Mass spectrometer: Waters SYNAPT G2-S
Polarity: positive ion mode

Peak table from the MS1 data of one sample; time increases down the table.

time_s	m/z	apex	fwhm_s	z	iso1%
840	217.860	9.7e2	36	-	-
840	135.992	9.3e2	56	-	-
840	246.863	5.8e2	44	-	-
840	342.185	4.3e2	20	-	-
840	235.873	3.1e2	25	-	-
840	243.896	3.1e2	28	-	-
840	182.933	2.7e2	12	-	-
840	211.933	2.0e2	31	-	-
840	363.792	1.8e2	61	-	-
843	303.884	9.2e2	31	-	-
843	188.939	5.5e2	23	-	-
843	383.211	4.7e2	52	-	-
843	453.784	4.5e2	43	-	-
843	125.965	4.3e2	20	-	-
843	291.862	3.8e2	40	-	-
843	169.911	2.8e2	33	-	-
843	160.964	2.8e2	56	-	-
843	131.974	2.5e2	33	-	-
843	258.862	2.1e2	20	-	-
843	190.953	1.9e2	40	-	-
843	370.219	1.4e2	33	-	-
847	275.889	1.2e3	48	-	-
847	234.862	1.1e3	31	-	-
847	250.953	7.1e2	31	-	-
847	172.862	5.7e2	52	-	-
847	177.901	5.3e2	68	-	-
847	347.816	3.7e2	23	-	-
847	247.885	3.6e2	36	-	-
847	260.862	3.1e2	51	-	-
847	136.462	3.1e2	33	-	-
847	183.924	3.0e2	31	-	-
847	174.878	3.0e2	52	-	-
847	355.805	2.9e2	36	-	-
847	323.830	2.5e2	28	-	-
847	369.196	2.4e2	23	-	-
847	339.831	2.2e2	41	-	-
847	329.847	1.3e2	28	-	-
851	100.932	5.9e2	60	-	-
851	325.869	4.6e2	44	-	-
851	219.930	4.5e2	28	-	-
